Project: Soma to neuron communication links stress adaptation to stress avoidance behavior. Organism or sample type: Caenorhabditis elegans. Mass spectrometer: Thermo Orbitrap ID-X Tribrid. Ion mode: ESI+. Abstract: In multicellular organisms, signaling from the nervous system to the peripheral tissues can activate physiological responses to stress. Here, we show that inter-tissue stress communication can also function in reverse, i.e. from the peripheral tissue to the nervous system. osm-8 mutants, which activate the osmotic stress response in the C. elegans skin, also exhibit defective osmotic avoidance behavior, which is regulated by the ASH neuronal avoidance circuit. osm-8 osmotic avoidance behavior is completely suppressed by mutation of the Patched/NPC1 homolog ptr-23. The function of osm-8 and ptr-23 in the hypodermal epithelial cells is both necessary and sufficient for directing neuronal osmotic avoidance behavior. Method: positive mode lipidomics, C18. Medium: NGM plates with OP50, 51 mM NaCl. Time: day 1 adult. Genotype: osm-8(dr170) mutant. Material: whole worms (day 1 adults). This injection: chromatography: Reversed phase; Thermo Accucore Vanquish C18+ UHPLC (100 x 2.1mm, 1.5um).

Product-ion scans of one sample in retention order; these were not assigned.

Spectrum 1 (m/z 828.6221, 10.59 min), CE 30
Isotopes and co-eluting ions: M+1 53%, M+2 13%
strong (>30%): 146.9817 184.0732 647.4990
medium (5-30%): 185.0765 186.0778 625.5166 648.5032 771.4829
weak (<5%): 130.9420 302.1953

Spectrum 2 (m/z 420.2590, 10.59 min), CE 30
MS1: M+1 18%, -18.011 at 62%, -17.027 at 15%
strong (>30%): 51.4426 52.3804 54.5852 68.6383 76.9140 136.1732 199.3818

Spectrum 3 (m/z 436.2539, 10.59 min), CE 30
strong (>30%): 61.1488 64.1724 71.0856 73.6674 98.2404 103.2968 149.0234 183.4702 330.4795

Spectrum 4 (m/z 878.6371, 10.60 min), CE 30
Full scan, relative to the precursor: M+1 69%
strong (>30%): 184.0731
medium (5-30%): 285.9992 384.2567 820.5862

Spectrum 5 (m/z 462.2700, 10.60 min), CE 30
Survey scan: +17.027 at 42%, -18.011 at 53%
strong (>30%): 51.2262 59.7379 72.9553 104.8583 135.5747 146.6434

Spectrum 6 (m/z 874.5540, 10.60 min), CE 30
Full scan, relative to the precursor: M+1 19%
strong (>30%): 146.9821 184.0737 609.4916 733.4756 792.5503
medium (5-30%): 107.0599 610.4889

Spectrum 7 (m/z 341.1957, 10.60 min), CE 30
strong (>30%): 58.1040 86.9737 94.3426 134.8650 184.5664 233.3166 233.9322

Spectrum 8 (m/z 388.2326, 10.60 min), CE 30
strong (>30%): 56.9946 88.1121 103.0615 130.1740

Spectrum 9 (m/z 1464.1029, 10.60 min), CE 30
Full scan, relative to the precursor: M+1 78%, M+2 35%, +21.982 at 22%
strong (>30%): 184.0731
medium (5-30%): 732.5472
weak (<5%): 184.0523

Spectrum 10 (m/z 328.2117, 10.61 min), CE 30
strong (>30%): 51.4824 64.8195 80.5994 115.2463

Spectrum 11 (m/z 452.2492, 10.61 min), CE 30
strong (>30%): 210.9252 239.1486 269.3347 313.7858

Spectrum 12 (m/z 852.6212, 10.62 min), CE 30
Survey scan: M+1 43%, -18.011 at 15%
strong (>30%): 184.0732
medium (5-30%): 171.9420 179.9056 502.3294 700.4562

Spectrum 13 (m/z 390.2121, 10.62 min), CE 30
strong (>30%): 149.0229
medium (5-30%): 57.0700 173.9183 191.8281 228.8615 295.1568

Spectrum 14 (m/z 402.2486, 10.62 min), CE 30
strong (>30%): 57.4876 61.4425 67.9158 116.7323 122.2508 152.7978

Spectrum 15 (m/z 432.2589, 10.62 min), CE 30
strong (>30%): 57.9754 77.8899 88.1121 249.8865 273.1544 283.9949 338.6815

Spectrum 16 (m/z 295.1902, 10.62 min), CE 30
strong (>30%): 51.3977 53.9371

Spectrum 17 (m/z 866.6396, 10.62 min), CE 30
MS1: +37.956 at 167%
strong (>30%): 184.0731
medium (5-30%): 142.8280 342.7016 378.1918

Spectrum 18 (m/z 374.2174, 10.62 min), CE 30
strong (>30%): 63.0285 88.1121 148.3493 334.9438

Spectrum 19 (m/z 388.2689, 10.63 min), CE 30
strong (>30%): 51.1590 77.8075 88.1120 94.4139 125.5771 125.8324 128.6554 160.1661
medium (5-30%): 139.3770

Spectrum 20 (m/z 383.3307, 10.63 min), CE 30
strong (>30%): 383.3312
medium (5-30%): 51.4796 182.3283 266.6889 295.4972 344.8363

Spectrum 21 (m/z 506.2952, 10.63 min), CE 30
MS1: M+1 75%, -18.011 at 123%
strong (>30%): 135.1846 148.0686 216.8758 500.6855

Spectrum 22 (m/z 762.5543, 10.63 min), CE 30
strong (>30%): 86.0964 184.0731 578.5665 579.5673 702.5588 703.5602
medium (5-30%): 146.1667 146.9818 465.8362 577.5613

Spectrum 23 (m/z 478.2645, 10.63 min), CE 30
strong (>30%): 88.1121
medium (5-30%): 61.0076 67.0148 83.0413 156.8884 273.3176

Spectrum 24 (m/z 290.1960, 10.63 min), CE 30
strong (>30%): 50.5707 69.9868 127.0749 127.2115 158.3526 169.0859

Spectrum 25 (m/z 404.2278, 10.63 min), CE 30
strong (>30%): 69.0766 88.1133 252.2595 330.8295 359.7636 376.3174

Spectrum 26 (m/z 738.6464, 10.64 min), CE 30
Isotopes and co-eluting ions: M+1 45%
strong (>30%): 184.0733

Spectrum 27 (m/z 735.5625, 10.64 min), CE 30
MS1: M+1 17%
strong (>30%): 184.0732
medium (5-30%): 185.0766 186.0776
weak (<5%): 86.0967

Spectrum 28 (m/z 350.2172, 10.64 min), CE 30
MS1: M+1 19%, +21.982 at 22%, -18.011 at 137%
strong (>30%): 53.2592 63.6398 71.0179 118.4513 168.2188

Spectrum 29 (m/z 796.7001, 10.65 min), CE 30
strong (>30%): 184.0732
medium (5-30%): 185.0763
weak (<5%): 186.0785

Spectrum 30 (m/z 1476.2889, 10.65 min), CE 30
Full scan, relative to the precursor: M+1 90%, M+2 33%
strong (>30%): 184.0732
medium (5-30%): 185.0771

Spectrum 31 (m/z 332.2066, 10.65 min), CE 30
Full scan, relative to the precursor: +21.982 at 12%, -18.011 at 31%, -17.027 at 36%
strong (>30%): 59.8574 147.3844 169.0861 260.6941

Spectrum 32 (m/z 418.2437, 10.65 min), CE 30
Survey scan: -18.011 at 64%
strong (>30%): 70.8960 84.9669 88.1120 97.0653 260.1880

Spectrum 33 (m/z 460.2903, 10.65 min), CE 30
strong (>30%): 88.1126 104.0625 159.0651 249.1735 383.3136 399.8055

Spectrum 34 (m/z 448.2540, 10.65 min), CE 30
strong (>30%): 72.3205 88.1120 116.1382 123.0797 139.4515

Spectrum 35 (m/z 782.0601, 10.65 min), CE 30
strong (>30%): 184.0732
medium (5-30%): 212.1040

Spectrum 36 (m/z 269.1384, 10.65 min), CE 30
strong (>30%): 65.3760 110.1757 185.8600 186.9694

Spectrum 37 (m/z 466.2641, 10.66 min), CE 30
strong (>30%): 62.4650 63.7853 105.6607 196.7626 398.0197

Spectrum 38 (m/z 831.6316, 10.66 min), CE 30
strong (>30%): 146.9820 184.0736 648.5040
medium (5-30%): 153.0017 178.2163 185.0766 201.9967 487.4902 772.4902

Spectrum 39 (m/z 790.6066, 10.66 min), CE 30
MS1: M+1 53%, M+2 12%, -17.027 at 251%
strong (>30%): 184.0733
medium (5-30%): 365.3045 649.5212 732.5473
weak (<5%): 650.5375

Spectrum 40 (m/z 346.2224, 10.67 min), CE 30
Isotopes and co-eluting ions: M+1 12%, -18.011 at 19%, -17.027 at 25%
strong (>30%): 53.3560 88.1118 110.8482

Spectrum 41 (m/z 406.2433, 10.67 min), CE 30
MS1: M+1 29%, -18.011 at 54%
strong (>30%): 52.4528 60.1083 63.4442 67.0234 71.2049 88.1116 134.3466 159.1806

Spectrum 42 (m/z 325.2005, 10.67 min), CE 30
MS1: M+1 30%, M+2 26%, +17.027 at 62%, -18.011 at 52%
strong (>30%): 56.2728 61.5287 71.5438 105.3442 109.8848 205.0114 282.0026

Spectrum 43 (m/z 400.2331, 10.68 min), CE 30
strong (>30%): 88.1119 101.3309 102.1275 330.2248

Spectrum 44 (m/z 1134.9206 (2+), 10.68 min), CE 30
strong (>30%): 184.0740 1701.6298

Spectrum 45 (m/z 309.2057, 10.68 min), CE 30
strong (>30%): 60.0641 133.1027 135.8260 242.1792

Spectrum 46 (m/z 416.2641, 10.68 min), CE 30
strong (>30%): 51.4722 57.8480 59.0975 69.8422 88.1118 241.7546

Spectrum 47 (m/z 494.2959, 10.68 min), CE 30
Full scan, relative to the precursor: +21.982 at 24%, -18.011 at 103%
strong (>30%): 55.0239 189.7743 249.8994 423.4287

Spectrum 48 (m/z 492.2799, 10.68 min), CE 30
strong (>30%): 55.4963 64.5878 78.9672 97.0649 99.5793 125.6634 247.5454 262.2784

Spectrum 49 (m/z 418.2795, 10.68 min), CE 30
strong (>30%): 51.9650 59.8934 60.9061 88.1118 96.0200 142.8730

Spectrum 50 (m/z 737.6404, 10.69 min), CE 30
strong (>30%): 184.0732

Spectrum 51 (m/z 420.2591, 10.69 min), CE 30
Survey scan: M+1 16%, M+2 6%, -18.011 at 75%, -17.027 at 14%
strong (>30%): 62.5007 65.9530 67.4077 99.0435 133.3008 148.9425 161.6602 194.5201 248.6308

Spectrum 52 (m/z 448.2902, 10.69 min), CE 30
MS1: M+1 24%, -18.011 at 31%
strong (>30%): 88.1119
medium (5-30%): 97.0647 99.0444 408.4775

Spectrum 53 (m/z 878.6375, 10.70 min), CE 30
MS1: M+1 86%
strong (>30%): 184.0733
medium (5-30%): 195.1287 375.9985

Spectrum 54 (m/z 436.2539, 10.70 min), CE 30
strong (>30%): 149.0234
medium (5-30%): 71.0857 159.9855 167.0329 262.0383

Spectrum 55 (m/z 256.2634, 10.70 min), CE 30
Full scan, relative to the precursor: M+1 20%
strong (>30%): 256.2638
medium (5-30%): 64.2644 65.7958 66.5377 67.7644 74.8358 106.5512 114.1186 198.3824

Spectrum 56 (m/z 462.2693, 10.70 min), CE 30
strong (>30%): 57.9555 59.0604 76.9691 88.1121 95.9257 165.0022

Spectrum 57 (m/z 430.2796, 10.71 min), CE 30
strong (>30%): 62.9797 88.1119 183.7990 334.2402

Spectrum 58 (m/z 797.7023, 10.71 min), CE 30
strong (>30%): 184.0732
medium (5-30%): 185.0768
weak (<5%): 86.0962

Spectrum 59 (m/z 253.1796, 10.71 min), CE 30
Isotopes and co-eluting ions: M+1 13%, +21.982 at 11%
strong (>30%): 63.4326 76.1425 81.4327 82.5999 101.1120 106.7620 179.2090 215.7377 241.5955

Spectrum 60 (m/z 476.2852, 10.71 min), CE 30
strong (>30%): 59.0605 64.0599 88.1119 104.0383 256.8619 332.8128
